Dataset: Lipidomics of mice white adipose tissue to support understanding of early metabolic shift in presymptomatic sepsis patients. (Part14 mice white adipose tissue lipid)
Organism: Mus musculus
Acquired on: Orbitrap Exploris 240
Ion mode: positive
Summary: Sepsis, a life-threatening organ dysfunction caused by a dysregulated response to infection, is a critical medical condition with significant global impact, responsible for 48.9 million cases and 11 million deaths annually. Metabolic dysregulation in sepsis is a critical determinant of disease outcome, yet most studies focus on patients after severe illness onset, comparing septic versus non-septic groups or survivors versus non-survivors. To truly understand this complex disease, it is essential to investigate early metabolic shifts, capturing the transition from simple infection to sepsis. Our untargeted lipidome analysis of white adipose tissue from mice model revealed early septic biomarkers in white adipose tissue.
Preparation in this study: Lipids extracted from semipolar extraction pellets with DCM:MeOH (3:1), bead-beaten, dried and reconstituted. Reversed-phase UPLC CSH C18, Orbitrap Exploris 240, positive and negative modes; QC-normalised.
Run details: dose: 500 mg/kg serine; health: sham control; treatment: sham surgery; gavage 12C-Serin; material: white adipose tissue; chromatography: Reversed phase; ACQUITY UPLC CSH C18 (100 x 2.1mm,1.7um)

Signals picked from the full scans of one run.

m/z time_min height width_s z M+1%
301.141 1.03 1.6e5 3 - -
355.204 1.04 4.0e5 3 - -
418.353 1.04 3.6e5 3 - -
432.368 1.04 3.2e5 5 1 21
279.232 1.04 3.0e5 4 - -
521.657 1.04 2.0e5 5 3 59
265.216 1.04 1.6e5 3 - -
586.453 1.05 1.2e6 5 1 30
298.274 1.05 9.9e5 5 1 22
355.284 1.05 9.0e5 4 1 18
544.340 1.05 3.5e5 5 1 30
371.363 1.05 3.1e5 5 - -
278.220 1.05 3.0e5 6 - -
320.256 1.05 1.8e5 4 - -
446.384 1.05 1.5e5 11 - -
228.269 1.07 2.0e5 3 - -
355.070 1.08 1.8e6 4 1 32
542.426 1.08 1.3e6 5 1 27
248.059 1.08 9.4e5 4 - -
282.050 1.08 6.9e5 3 - -
207.032 1.08 5.7e5 4 - -
283.031 1.08 3.8e5 4 - -
420.154 1.08 3.2e5 4 - -
393.107 1.08 2.8e5 3 - -
250.038 1.08 2.3e5 3 - -
549.045 1.08 2.2e5 3 - -
228.022 1.08 1.7e5 3 - -
277.216 1.09 1.5e6 6 - -
498.400 1.09 1.5e6 4 1 24
227.022 1.09 1.1e6 4 - -
396.332 1.09 1.1e6 4 1 21
295.227 1.09 9.2e5 6 1 17
283.047 1.09 5.0e5 4 - -
379.306 1.09 4.9e5 4 - -
226.042 1.09 4.8e5 4 - -
448.185 1.09 4.2e5 4 1 35
282.279 1.09 3.7e5 8 - -
322.078 1.09 3.7e5 3 1 25
341.109 1.09 3.5e5 3 - -
406.138 1.09 3.5e5 4 1 44
227.040 1.09 3.0e5 4 - -
325.227 1.09 2.6e5 3 - -
369.200 1.09 2.6e5 3 - -
452.395 1.09 2.5e5 7 - -
554.288 1.09 2.1e5 3 - -
229.002 1.09 1.8e5 4 - -
820.599 1.09 1.8e5 5 - -
478.177 1.09 1.7e5 4 - -
672.767 1.09 1.6e5 8 3 73
233.190 1.10 6.1e5 3 - -
476.338 1.10 3.0e5 3 - -
776.573 1.10 2.5e5 5 - -
403.248 1.10 2.1e5 3 - -
502.294 1.10 1.9e5 3 - -
408.368 1.10 1.8e5 11 - -
454.374 1.11 1.2e6 5 1 25
335.279 1.11 1.0e6 4 1 20
620.358 1.11 6.8e5 3 1 37
564.296 1.11 3.9e5 3 1 36
352.306 1.11 3.6e5 4 1 22
332.331 1.12 2.9e5 3 - -
732.547 1.12 2.8e5 6 - -
316.321 1.12 2.3e5 5 - -
353.188 1.12 1.6e5 3 - -
478.293 1.13 2.2e5 3 1 23
384.347 1.13 2.1e5 3 - -
251.143 1.13 1.9e5 5 - -
410.348 1.14 8.7e5 5 1 28
291.232 1.14 7.5e5 3 1 19
291.253 1.14 6.2e5 4 1 19
688.521 1.14 3.3e5 6 1 41
393.321 1.14 2.2e5 5 - -
335.133 1.14 1.9e5 4 - -
530.288 1.15 2.9e5 4 1 32
275.201 1.15 2.5e5 3 - -
329.209 1.15 2.4e5 4 - -
349.295 1.16 6.8e5 5 1 20
307.227 1.16 6.5e5 4 1 21
644.494 1.16 4.2e5 6 1 33
366.321 1.16 3.7e5 5 1 21
422.384 1.16 1.6e5 5 - -
219.174 1.16 1.6e5 4 - -
325.321 1.16 1.6e5 3 - -
482.324 1.16 1.6e5 5 1 36
395.277 1.17 3.0e5 6 1 20
373.295 1.17 2.1e5 7 1 25
600.468 1.19 4.4e5 7 1 30
418.353 1.19 3.4e5 5 1 30
305.269 1.20 3.8e5 5 1 20
546.399 1.20 1.5e5 4 1 31
556.442 1.21 4.7e5 7 1 31
347.219 1.22 1.8e5 3 - -
325.237 1.22 1.7e5 3 - -
502.374 1.23 2.7e5 5 1 33
512.416 1.24 4.6e5 9 1 28
458.348 1.25 4.7e5 4 1 28
281.295 1.25 2.9e5 4 1 26
415.073 1.25 1.7e5 3 1 33
468.389 1.26 5.1e5 9 1 27
496.420 1.26 1.8e5 5 1 37
540.447 1.28 1.8e5 9 1 35
240.104 1.28 1.7e5 6 - -
414.321 1.29 7.1e5 5 1 24
397.295 1.29 3.2e5 4 1 21
424.363 1.30 4.3e5 7 1 24
492.324 1.31 2.5e5 3 1 23
475.297 1.31 2.3e5 3 - -
688.520 1.31 2.0e5 5 - -
353.268 1.31 1.8e5 5 - -
370.295 1.32 1.3e6 4 1 23
333.240 1.32 6.7e5 4 1 26
548.386 1.32 4.8e5 5 1 43
227.128 1.32 4.5e5 4 1 12
398.326 1.32 3.7e5 4 1 22
658.509 1.32 2.5e5 11 1 43
291.232 1.33 1.1e6 5 1 22
349.235 1.33 6.5e5 4 1 20
365.209 1.33 6.3e5 4 1 27
326.269 1.33 5.5e5 4 1 22
261.146 1.33 3.9e5 3 1 13
261.221 1.33 3.5e5 5 - -
614.484 1.33 3.0e5 15 1 33
259.206 1.33 2.7e5 5 1 21
644.494 1.33 2.6e5 5 1 46
279.232 1.33 2.4e5 6 1 25
226.180 1.33 2.1e5 3 - -
372.311 1.33 1.8e5 4 - -
380.337 1.33 1.8e5 7 1 34
369.300 1.33 1.8e5 3 - -
557.381 1.33 1.5e5 3 - -
641.475 1.34 1.6e6 3 1 46
692.582 1.34 1.5e6 5 1 47
377.230 1.34 1.3e6 5 1 23
347.198 1.34 6.7e5 6 1 23
657.445 1.34 5.6e5 3 1 34
390.207 1.34 3.3e5 5 1 25
400.342 1.34 3.1e5 5 1 26
636.520 1.34 3.0e5 3 1 38
678.570 1.34 2.9e5 3 1 45
363.310 1.34 2.7e5 6 1 23
328.321 1.34 2.0e5 4 - -
347.219 1.34 1.7e5 4 - -
298.347 1.34 1.6e5 4 - -
354.300 1.35 9.0e5 5 1 23
664.551 1.35 8.4e5 3 1 35
393.204 1.35 4.3e5 5 1 26
367.201 1.35 2.6e5 5 1 24
383.175 1.35 2.2e5 6 1 24
406.181 1.35 1.5e5 5 - -
496.340 1.36 1.4e6 5 1 25
600.468 1.36 3.7e5 5 1 38
570.458 1.36 3.0e5 13 1 33
319.284 1.37 1.9e5 5 - -
382.331 1.39 8.6e5 6 1 27
368.316 1.39 3.4e5 5 1 31
286.310 1.39 1.7e5 3 - -
449.079 1.40 7.7e5 3 1 37
431.068 1.40 5.5e5 4 - -
415.037 1.40 1.6e5 3 - -
270.315 1.42 9.4e5 4 - -
512.416 1.42 7.4e5 4 - -
219.174 1.42 6.3e5 3 - -
402.358 1.42 5.3e5 5 - -
426.358 1.42 5.0e5 5 - -
516.042 1.42 3.5e5 5 - -
526.431 1.42 3.4e5 21 - -
227.022 1.43 2.0e6 4 - -
248.059 1.43 1.7e6 4 - -
282.051 1.43 1.3e6 4 - -
449.115 1.43 1.3e6 4 1 22
528.392 1.43 1.3e6 4 - -
207.033 1.43 1.3e6 4 - -
375.095 1.43 1.0e6 4 - -
203.086 1.43 8.3e5 6 - -
341.109 1.43 7.6e5 3 - -
226.042 1.43 7.4e5 4 - -
229.001 1.43 7.1e5 4 - -
322.078 1.43 7.0e5 4 - -
283.030 1.43 6.7e5 4 - -
250.038 1.43 6.3e5 5 - -
227.040 1.43 4.9e5 5 - -
623.064 1.43 4.8e5 3 - -
462.146 1.43 4.8e5 3 - -
482.405 1.43 4.7e5 8 - -
489.107 1.43 3.0e5 4 - -
551.381 1.43 2.8e5 5 - -
285.009 1.43 2.5e5 5 - -
616.462 1.43 2.4e5 7 - -
494.173 1.44 1.4e6 5 1 45
283.048 1.44 1.0e6 4 - -
241.074 1.44 3.9e5 4 - -
228.022 1.44 3.7e5 4 - -
639.037 1.44 3.4e5 4 - -
489.128 1.44 3.2e5 5 - -
227.453 1.44 2.8e5 5 - -
553.196 1.44 2.6e5 5 - -
432.280 1.44 2.4e5 7 - -
697.246 1.44 2.3e5 5 - -
548.301 1.45 1.0e6 3 - -
549.304 1.45 6.0e5 5 - -
